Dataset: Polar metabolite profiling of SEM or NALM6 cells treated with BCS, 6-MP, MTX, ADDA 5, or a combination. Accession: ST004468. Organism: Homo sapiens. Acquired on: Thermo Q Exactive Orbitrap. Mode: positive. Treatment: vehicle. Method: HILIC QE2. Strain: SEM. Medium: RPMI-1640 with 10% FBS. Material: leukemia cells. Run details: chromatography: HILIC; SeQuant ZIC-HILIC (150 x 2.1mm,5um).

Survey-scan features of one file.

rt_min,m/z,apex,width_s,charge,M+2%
1.96,297.242,2.7e5,13,-,-
1.96,305.268,2.7e5,10,-,-
1.96,368.315,2.6e5,12,-,-
1.96,225.185,2.5e5,9,-,-
1.96,282.279,2.5e5,31,-,-
1.96,269.174,2.3e5,10,-,-
1.96,485.358,2.2e5,9,-,-
1.96,280.263,2.2e5,13,-,-
1.99,243.183,6.8e5,13,-,-
1.99,549.978,5.9e5,13,-,-
1.99,195.138,5.5e5,17,-,-
1.99,501.115,5.3e5,15,-,-
1.99,105.033,4.4e5,15,-,-
1.99,530.288,3.9e5,17,-,-
1.99,249.185,3.0e5,12,-,-
1.99,551.974,3.0e5,7,-,-
1.99,265.180,2.8e5,17,-,-
1.99,253.216,2.7e5,12,-,-
1.99,242.211,2.6e5,16,-,-
1.99,241.180,2.5e5,10,-,-
1.99,279.232,2.3e5,13,-,-
1.99,972.733,2.1e5,31,-,-
1.99,235.169,2.1e5,13,-,-
1.99,251.164,2.0e5,12,-,-
1.99,265.216,2.0e5,9,-,-
1.99,179.107,1.8e5,19,-,-
1.99,205.086,1.7e5,12,-,-
2.01,118.065,1.1e6,23,-,-
2.01,288.253,5.2e5,13,-,-
2.01,255.159,4.6e5,12,-,-
2.01,237.185,4.4e5,14,-,-
2.01,181.122,3.9e5,15,-,-
2.01,487.099,3.9e5,13,-,-
2.01,424.027,3.3e5,12,-,-
2.01,225.196,3.2e5,16,-,-
2.01,570.355,2.8e5,12,-,-
2.01,227.200,2.2e5,7,-,-
2.01,165.127,2.2e5,13,-,-
2.01,151.148,2.0e5,13,-,-
2.04,193.159,8.9e5,19,-,-
2.04,209.154,8.0e5,20,-,-
2.04,175.148,7.5e5,19,-,-
2.04,272.222,7.0e5,12,-,-
2.04,309.227,7.0e5,12,-,-
2.04,192.138,6.7e5,13,-,-
2.04,370.046,6.5e5,12,-,-
2.04,269.138,6.0e5,9,-,-
2.04,167.107,4.8e5,17,-,-
2.04,101.060,3.9e5,12,-,-
2.04,502.293,3.4e5,15,-,-
2.04,568.339,3.4e5,13,-,-
2.04,256.227,3.1e5,17,-,-
2.04,225.149,3.1e5,16,-,-
2.04,123.117,2.8e5,29,-,-
2.04,278.094,2.8e5,10,-,-
2.04,139.112,2.2e5,20,-,-
2.04,191.164,2.2e5,15,-,-
2.06,178.123,1.0e6,120,-,-
2.06,214.180,8.2e5,16,-,-
2.06,378.987,8.2e5,13,-,-
2.06,211.169,7.0e5,19,-,-
2.06,332.069,5.4e5,10,-,-
2.06,209.060,5.4e5,13,-,-
2.06,295.211,3.6e5,13,-,-
2.06,133.101,3.5e5,23,-,-
2.06,546.356,3.5e5,13,-,-
2.06,179.143,3.4e5,12,-,-
2.06,197.154,2.6e5,15,-,-
2.06,109.101,2.3e5,25,-,-
2.06,185.117,2.0e5,9,-,-
2.06,123.092,1.4e5,6,-,-
2.09,544.340,9.7e5,15,1,-
2.09,217.107,6.2e5,12,-,-
2.09,242.175,5.4e5,13,-,-
2.09,380.165,4.3e5,29,-,-
2.09,352.132,4.0e5,9,-,-
2.09,307.111,3.8e5,12,-,-
2.09,413.174,2.9e5,7,-,-
2.09,494.324,2.9e5,13,-,-
2.09,153.091,2.7e5,17,-,-
2.09,161.132,2.6e5,15,-,-
2.09,340.211,2.5e5,16,-,-
2.09,520.336,2.5e5,13,-,-
2.09,464.283,2.5e5,10,-,-
2.09,482.324,2.5e5,16,-,-
2.09,151.112,2.4e5,23,-,-
2.09,173.081,2.4e5,6,-,-
2.09,200.165,2.0e5,13,-,-
2.11,114.037,1.0e6,12,-,-
2.11,378.075,9.1e5,15,-,-
2.11,318.054,9.0e5,12,-,-
2.11,163.133,6.9e5,12,-,-
2.11,240.196,5.7e5,13,-,-
2.11,91.054,4.8e5,15,-,-
2.11,356.014,4.6e5,12,-,-
2.11,189.069,3.9e5,10,-,-
2.11,211.096,3.4e5,13,-,-
2.11,258.206,2.9e5,15,-,-
2.11,373.061,2.5e5,13,-,-
2.11,207.138,2.3e5,19,-,-
2.11,510.356,2.3e5,13,-,-
2.11,452.013,1.9e5,6,-,-
2.11,397.306,1.6e5,10,-,-
2.13,250.063,5.7e5,12,-,-
2.13,473.083,4.3e5,15,-,-
2.13,358.368,4.0e5,26,-,-
2.13,191.143,3.7e5,19,-,-
2.13,137.096,3.0e5,29,-,-
2.13,220.133,2.6e5,12,-,-
2.13,288.217,2.2e5,7,-,-
2.13,532.085,2.1e5,6,-,-
2.13,252.060,1.8e5,6,-,-
2.13,346.156,1.5e5,7,-,-
2.16,216.196,1.2e6,12,1,-
2.16,209.092,4.7e5,10,-,-
2.16,476.306,3.3e5,7,-,-
2.16,241.170,2.3e5,9,-,-
2.16,95.085,2.0e5,22,-,-
2.16,289.248,2.0e5,6,-,-
2.16,281.139,1.9e5,25,-,-
2.18,181.159,1.1e6,10,-,-
2.18,309.126,1.1e6,10,-,-
2.18,266.172,8.5e5,9,-,-
2.18,227.164,5.5e5,10,-,-
2.18,237.169,5.2e5,10,-,-
2.18,257.222,5.0e5,12,-,-
2.18,124.112,4.8e5,12,-,-
2.18,173.133,4.4e5,23,-,-
2.18,432.280,3.9e5,9,-,-
2.18,320.070,3.0e5,10,-,-
2.18,211.133,2.8e5,13,-,-
2.18,190.159,2.6e5,6,-,-
2.18,514.139,2.5e5,16,-,-
2.18,432.310,2.5e5,9,-,-
2.18,245.175,2.3e5,12,-,-
2.18,288.289,1.6e5,15,-,-
2.21,388.254,6.9e5,12,-,-
2.21,343.295,6.6e5,13,-,-
2.21,252.098,6.2e5,12,-,-
2.21,193.061,5.8e5,12,-,-
2.21,138.128,4.8e5,9,-,-
2.21,302.243,4.1e5,10,-,-
2.21,431.102,3.8e5,20,-,-
2.21,243.206,3.0e5,10,-,-
2.21,414.299,2.9e5,12,-,-
2.21,702.538,2.5e5,13,-,-
2.21,117.091,2.4e5,22,-,-
2.21,536.097,2.3e5,15,-,-
2.23,193.144,9.6e5,10,-,-
2.23,236.047,5.7e5,12,-,-
2.23,395.995,3.6e5,12,-,-
2.23,183.102,3.2e5,19,-,-
2.23,240.232,2.2e5,10,-,-
2.23,142.123,1.9e5,12,-,-
2.28,232.108,5.7e5,18,-,-
2.28,327.201,3.4e5,10,-,-
2.28,260.185,2.7e5,12,-,-
2.28,274.274,2.7e5,9,-,-
2.28,231.124,2.6e5,10,-,-
2.28,368.036,2.2e5,7,-,-
2.28,167.143,2.1e5,9,-,-
2.28,331.140,1.5e5,10,-,-
2.30,248.103,1.0e6,13,-,-
2.30,344.227,9.6e5,12,-,-
2.30,184.170,8.8e5,7,-,-
2.30,166.159,8.7e5,10,-,-
2.30,149.133,3.0e5,28,-,-
2.30,325.048,2.7e5,12,-,-
2.30,159.113,2.5e5,107,-,-
2.30,421.335,2.1e5,15,-,-
2.30,300.289,2.1e5,9,-,-
2.30,306.054,2.1e5,7,-,-
2.30,170.096,2.0e5,19,-,-
2.33,400.243,1.2e6,10,-,-
2.33,261.134,5.4e5,6,-,-
2.33,453.343,5.2e5,9,-,-
2.33,308.124,3.0e5,10,-,-
2.35,260.064,8.8e5,6,-,-
2.35,224.029,8.6e5,6,-,-
2.35,427.095,7.7e5,9,-,-
2.35,336.082,5.8e5,7,-,-
2.35,156.081,4.5e5,7,-,-
2.35,240.159,4.2e5,6,-,-
2.35,304.092,2.0e5,6,-,-
2.38,350.080,1.0e6,6,-,-
2.38,435.150,9.8e5,12,-,-
2.38,256.175,9.6e5,6,-,-
2.38,584.108,8.9e5,7,-,-
2.38,164.082,7.6e5,7,-,-
2.38,269.076,6.7e5,7,-,-
2.38,219.057,6.6e5,7,-,-
2.38,174.149,6.4e5,6,-,-
2.38,326.026,6.3e5,4,-,-
2.38,310.248,5.6e5,9,-,-
2.38,176.082,5.2e5,10,-,-
2.38,253.082,5.1e5,12,-,-
2.38,196.097,5.1e5,6,-,-
2.38,506.086,4.5e5,12,-,-
2.38,170.154,4.4e5,7,-,-
2.38,552.092,4.1e5,9,-,-
